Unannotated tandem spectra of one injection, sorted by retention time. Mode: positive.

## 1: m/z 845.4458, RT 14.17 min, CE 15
129.1038=100 / 803.0616=52 / 830.9349=50 / 120.0813=43 / 110.0736=43 / 824.1954=41 / 646.3101=33 / 731.4677=31 / 835.4514=30 / 843.9390=30 / 779.7115=28 / 670.3125=27 / 186.1541=27 / 808.3976=27 / 841.9109=27 / 843.3276=27 / 823.4124=26 / 236.7509=25

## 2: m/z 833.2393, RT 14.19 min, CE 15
355.0699=100 / 281.0518=94 / 266.9998=60 / 221.0848=52 / 129.1034=32 / 341.0136=28 / 356.0684=27 / 207.0330=27 / 282.0538=23 / 811.3938=21 / 831.2536=19 / 777.7587=19 / 788.1671=19 / 283.0497=19 / 723.4999=18 / 751.3904=18 / 824.8516=18 / 760.6644=17

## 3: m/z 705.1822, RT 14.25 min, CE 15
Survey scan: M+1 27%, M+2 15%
705.1831=100 / 266.7604=1 / 692.8162=1 / 443.8051=1 / 138.1286=1 / 120.1407=1 / 296.8182=1

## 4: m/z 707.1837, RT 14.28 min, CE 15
707.1865=100 / 129.1037=5 / 623.5165=3 / 691.8385=3 / 680.5020=3 / 649.3015=2 / 187.1470=2 / 668.6511=2 / 120.0792=2 / 677.3428=2 / 616.3434=2 / 681.6000=2 / 688.3012=2 / 338.1930=2 / 683.0102=2 / 671.4879=2 / 705.1788=2 / 680.8171=2

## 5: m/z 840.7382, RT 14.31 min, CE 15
110.0718=100 / 832.1257=74 / 129.1022=70 / 834.6772=66 / 782.0884=64 / 833.4099=58 / 815.1080=54 / 153.9505=51 / 827.5687=48 / 803.4113=46 / 135.9800=44 / 113.0972=40 / 793.4276=39 / 168.0573=33 / 202.8616=32 / 832.8232=32 / 194.0518=32 / 104.0114=30

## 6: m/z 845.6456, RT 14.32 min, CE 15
110.0718=100 / 129.1023=86 / 697.8044=80 / 823.8372=73 / 660.3463=70 / 831.4000=67 / 834.2854=66 / 843.8250=59 / 779.8087=56 / 806.0979=55 / 836.4430=49 / 654.3808=48 / 800.2610=48 / 777.6790=46 / 835.6486=43 / 840.9900=43 / 798.7819=42 / 801.4102=42

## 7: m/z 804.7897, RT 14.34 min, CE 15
129.1044=100 / 799.3973=69 / 801.0919=67 / 110.0722=63 / 796.2188=46 / 603.0046=43 / 711.8196=42 / 747.0246=42 / 763.6415=41 / 752.8194=39 / 800.9062=37 / 568.2968=35 / 723.9899=34 / 786.7377=34 / 766.7900=31 / 777.0073=30 / 792.8815=30 / 612.0683=30

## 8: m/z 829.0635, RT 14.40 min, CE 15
281.0521=100 / 355.0711=94 / 129.1040=49 / 341.0168=36 / 266.9976=33 / 136.0753=28 / 806.6160=27 / 827.5122=25 / 827.1307=25 / 221.0837=24 / 120.0789=24 / 802.6085=24 / 777.8918=24 / 812.1095=23 / 823.0125=22 / 766.6199=22 / 780.8959=21 / 817.0582=21

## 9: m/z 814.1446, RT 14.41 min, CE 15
120.0819=100 / 702.0763=81 / 129.1018=80 / 110.0707=79 / 790.7151=72 / 766.3793=72 / 771.8329=70 / 800.3981=67 / 799.2125=67 / 136.0765=65 / 810.9436=56 / 720.5925=54 / 735.0046=48 / 802.9363=47 / 226.1160=46 / 183.1505=46 / 748.0058=46 / 636.3244=44

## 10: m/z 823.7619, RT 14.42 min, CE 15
110.0724=100 / 758.7482=89 / 136.0759=89 / 129.1043=87 / 727.6379=62 / 812.2776=58 / 759.2772=57 / 815.1455=56 / 797.1565=56 / 808.1407=55 / 753.4128=55 / 724.0226=54 / 793.2039=49 / 770.6610=48 / 820.9282=46 / 778.4254=44 / 794.0956=43 / 635.6648=42

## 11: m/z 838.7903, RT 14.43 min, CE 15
110.0725=100 / 816.4627=83 / 129.1040=64 / 778.0874=54 / 129.0997=53 / 417.2152=49 / 713.8035=48 / 795.0384=45 / 688.9789=43 / 805.6017=43 / 753.3960=41 / 806.5261=41 / 806.9794=41 / 826.3431=40 / 830.1533=40 / 825.3942=39 / 805.6503=39 / 820.7413=38

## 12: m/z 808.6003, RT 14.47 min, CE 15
129.1031=100 / 110.0723=60 / 794.3951=47 / 796.7816=45 / 808.5938=44 / 740.9247=43 / 662.0261=39 / 795.5803=38 / 733.8560=37 / 755.3461=36 / 758.2499=36 / 793.9709=35 / 554.9001=34 / 727.4057=34 / 805.9612=34 / 101.0701=32 / 752.7995=31 / 762.6893=31

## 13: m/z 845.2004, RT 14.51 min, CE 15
833.7975=100 / 129.1034=99 / 833.8716=91 / 780.9920=84 / 816.0601=69 / 841.3741=68 / 840.6951=67 / 286.7306=65 / 843.5496=63 / 829.5097=62 / 839.7350=58 / 841.4041=58 / 110.0716=56 / 134.0222=54 / 232.9209=53 / 803.0416=51 / 802.0500=50 / 827.7248=49

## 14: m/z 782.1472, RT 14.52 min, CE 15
129.1025=100 / 110.0715=83 / 748.2030=61 / 120.0815=59 / 743.2355=58 / 167.1189=53 / 748.5014=50 / 167.0819=47 / 731.1974=46 / 759.6044=45 / 459.2711=44 / 426.9201=43 / 585.1285=43 / 664.3461=43 / 760.5543=43 / 726.0488=42 / 665.3415=41 / 765.2480=40

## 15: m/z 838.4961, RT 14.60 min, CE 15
806.4952=100 / 178.1006=96 / 129.1032=91 / 767.6795=91 / 834.9137=89 / 761.0413=88 / 818.8108=87 / 828.4843=86 / 810.6261=83 / 829.5986=73 / 776.2349=70 / 833.2533=65 / 827.3633=64 / 155.9816=63 / 827.5549=63 / 292.1425=59 / 511.9601=59 / 767.5571=59

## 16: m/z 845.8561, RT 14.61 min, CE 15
831.6911=100 / 129.1033=94 / 834.0026=89 / 839.3732=74 / 833.4299=66 / 803.2043=62 / 110.0706=51 / 159.0915=48 / 823.3340=45 / 840.5631=44 / 845.8550=42 / 832.1066=40 / 843.9683=40 / 839.2638=39 / 814.4594=39 / 823.0452=38 / 777.4079=37 / 839.8041=36

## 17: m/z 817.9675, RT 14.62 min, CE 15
129.1042=100 / 110.0737=76 / 765.0883=55 / 120.0819=55 / 810.9703=54 / 811.8214=52 / 780.2786=50 / 771.6076=48 / 798.7090=46 / 794.6577=41 / 773.4490=40 / 796.4333=39 / 791.3965=38 / 803.2889=38 / 183.1474=37 / 766.2241=37 / 491.2863=37 / 749.7222=34

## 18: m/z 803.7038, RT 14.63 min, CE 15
129.1046=100 / 110.0733=98 / 775.8174=75 / 790.4815=61 / 393.0519=51 / 742.6656=48 / 420.2559=47 / 120.0810=46 / 661.7531=41 / 801.2599=41 / 797.0511=41 / 755.1603=40 / 796.8605=40 / 702.6935=38 / 712.7880=37 / 790.0758=37 / 799.6675=37 / 791.0040=37

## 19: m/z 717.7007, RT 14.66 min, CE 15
717.7027=100 / 129.1025=73 / 473.2286=39 / 632.8486=27 / 455.6872=27 / 275.9792=25 / 213.0871=24 / 223.9909=22 / 283.0145=22 / 124.0359=21 / 237.9821=20 / 583.4141=20 / 240.1337=19 / 386.7112=19 / 479.6954=18 / 101.0558=18 / 137.0309=18 / 425.4853=18

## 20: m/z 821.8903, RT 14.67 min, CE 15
129.1022=100 / 815.1643=56 / 104.9340=42 / 801.6849=37 / 120.0819=33 / 814.0304=31 / 136.0770=30 / 763.0360=28 / 801.8533=23 / 814.3987=21 / 748.4423=21 / 757.0045=20 / 820.2450=20 / 805.4363=20 / 620.4153=19 / 781.3680=19 / 775.9742=19 / 818.7609=18

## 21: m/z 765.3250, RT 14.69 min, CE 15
110.0719=100 / 762.1586=73 / 129.1031=70 / 120.0798=67 / 750.3672=66 / 705.9885=63 / 136.0759=62 / 549.2817=54 / 744.3880=52 / 677.8041=51 / 757.3297=50 / 120.0837=48 / 695.1916=48 / 182.9539=48 / 713.8325=48 / 678.0999=47 / 721.4141=47 / 760.9003=47

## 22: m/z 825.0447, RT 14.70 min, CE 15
129.1022=100 / 110.0708=84 / 802.2656=76 / 807.3917=59 / 813.0317=54 / 136.0760=49 / 814.9989=41 / 786.8215=40 / 770.1158=38 / 748.6514=37 / 741.3743=36 / 688.9995=32 / 707.9494=31 / 818.4252=30 / 808.6537=29 / 816.8249=29 / 315.2999=29 / 813.3142=29

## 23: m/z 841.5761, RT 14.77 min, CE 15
129.1013=100 / 110.0725=92 / 838.3127=91 / 832.4908=82 / 822.6524=81 / 804.0634=69 / 796.3843=61 / 781.7454=56 / 352.1560=56 / 794.8175=54 / 782.9788=53 / 686.5925=51 / 841.5830=51 / 715.9297=50 / 798.3741=50 / 792.4680=50 / 731.2261=48 / 823.9286=48

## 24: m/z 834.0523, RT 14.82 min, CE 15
823.8188=100 / 281.0502=100 / 207.0331=96 / 129.1019=94 / 355.0637=89 / 356.0724=87 / 266.9984=81 / 357.0682=78 / 824.7272=69 / 221.0861=69 / 816.9570=62 / 830.1430=62 / 808.1287=55 / 735.1390=50 / 791.2714=48 / 755.4171=47 / 829.0663=47 / 355.0770=47

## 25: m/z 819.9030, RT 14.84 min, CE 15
733.1312=100 / 799.7756=86 / 806.2045=84 / 129.1021=80 / 110.0709=72 / 769.2889=70 / 817.6876=70 / 800.9987=69 / 725.8467=65 / 693.3402=64 / 743.9313=64 / 803.3945=61 / 728.8417=61 / 772.2361=60 / 799.6754=60 / 793.0751=59 / 806.2886=57 / 807.6381=56

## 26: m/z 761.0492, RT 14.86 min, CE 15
250.1576=100 / 108.8794=66 / 129.1022=65 / 282.0531=58 / 730.0773=55 / 106.9589=54 / 383.8678=50 / 221.0857=43 / 149.1441=42 / 754.3772=42 / 715.7633=41 / 100.9297=39 / 354.4117=38 / 729.7735=37 / 283.0477=35 / 110.0731=35 / 121.1403=35 / 388.3049=35

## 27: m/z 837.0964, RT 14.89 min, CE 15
129.1029=100 / 826.0645=55 / 823.0387=50 / 822.3738=49 / 758.3839=47 / 807.8347=47 / 832.3524=46 / 120.0816=42 / 127.0854=39 / 327.1976=38 / 695.6671=38 / 789.4083=38 / 828.9943=38 / 832.1876=37 / 799.2804=36 / 595.3593=36 / 727.8594=35 / 829.7147=35

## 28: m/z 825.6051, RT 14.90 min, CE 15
129.1044=100 / 813.8507=36 / 804.8329=33 / 798.4252=26 / 736.1960=24 / 120.0843=24 / 783.5414=24 / 746.3961=23 / 640.1500=23 / 800.6096=22 / 120.0793=22 / 815.7337=22 / 737.0506=21 / 790.7770=21 / 141.1066=21 / 127.0872=20 / 227.1047=19 / 731.7396=19

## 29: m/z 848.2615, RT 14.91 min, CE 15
129.1014=100 / 826.8008=69 / 841.0863=58 / 832.0427=58 / 844.2994=49 / 138.0554=46 / 714.8718=44 / 825.4597=44 / 844.9279=44 / 812.2606=43 / 120.0805=42 / 781.1157=42 / 750.1447=39 / 845.8511=36 / 824.1754=36 / 540.2650=35 / 825.5010=35 / 310.1438=34

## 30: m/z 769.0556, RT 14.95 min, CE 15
717.0405=100 / 714.2770=93 / 129.1023=81 / 763.3586=80 / 229.8096=71 / 309.2701=66 / 120.0820=65 / 763.8901=60 / 265.7551=53 / 167.1832=51 / 347.3769=49 / 272.1179=47 / 296.2091=45 / 765.5496=45 / 186.9517=44 / 268.8162=42 / 727.8461=41 / 713.8268=40

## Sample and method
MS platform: Waters SYNAPT G2-S
